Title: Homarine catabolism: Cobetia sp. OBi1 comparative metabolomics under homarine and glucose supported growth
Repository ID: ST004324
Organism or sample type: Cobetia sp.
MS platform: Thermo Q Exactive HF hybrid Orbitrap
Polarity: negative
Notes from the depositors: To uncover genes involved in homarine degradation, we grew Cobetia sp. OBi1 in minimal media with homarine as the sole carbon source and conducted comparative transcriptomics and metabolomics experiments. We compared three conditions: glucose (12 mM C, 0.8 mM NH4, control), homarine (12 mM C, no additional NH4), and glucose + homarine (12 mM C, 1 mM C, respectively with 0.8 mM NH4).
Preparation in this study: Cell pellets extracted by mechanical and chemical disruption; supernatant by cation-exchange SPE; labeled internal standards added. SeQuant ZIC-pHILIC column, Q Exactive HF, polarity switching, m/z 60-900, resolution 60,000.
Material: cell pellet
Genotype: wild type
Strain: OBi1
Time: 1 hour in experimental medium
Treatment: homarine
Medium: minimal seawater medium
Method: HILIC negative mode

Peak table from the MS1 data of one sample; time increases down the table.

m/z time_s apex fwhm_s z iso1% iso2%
167.057 992 3.1e4 45 - - -
96.019 992 3.1e4 15 - - -
123.030 992 3.1e4 16 - - -
124.059 992 2.9e4 7 - - -
157.011 993 9.6e4 20 - - -
93.019 993 3.7e4 15 - - -
102.988 993 3.1e4 27 - - -
227.040 994 4.3e4 7 - - -
155.946 994 4.0e4 26 - - -
125.071 994 3.4e4 21 - - -
156.995 994 3.3e4 16 - - -
80.024 994 3.1e4 31 - - -
93.033 995 2.3e5 39 - - -
78.918 995 1.4e5 4 - - -
208.934 995 8.5e4 4 - - -
136.939 995 5.3e4 7 - - -
97.958 995 4.5e4 22 - - -
134.864 995 3.9e4 12 - - -
114.018 997 1.3e5 66 - - -
212.131 997 5.5e4 47 - - -
328.925 997 3.5e4 38 - - -
157.051 998 2.8e5 27 - - -
171.067 998 2.5e5 15 - - -
90.009 998 2.4e5 6 - - -
89.013 998 9.6e4 5 - - -
201.078 998 7.8e4 17 - - -
225.089 998 5.4e4 14 - - -
158.035 998 3.6e4 9 - - -
239.105 998 3.2e4 12 - - -
162.030 998 3.2e4 15 - - -
86.024 999 2.5e5 177 - - -
157.011 999 7.9e4 28 - - -
61.036 999 5.3e4 21 - - -
153.030 999 3.7e4 77 - - -
207.088 999 3.0e4 17 - - -
211.073 1000 3.2e4 4 - - -
78.972 1000 2.9e4 44 - - -
232.924 1001 8.3e4 191 - - -
98.966 1005 1.8e5 8 - - -
93.019 1005 3.7e4 14 - - -
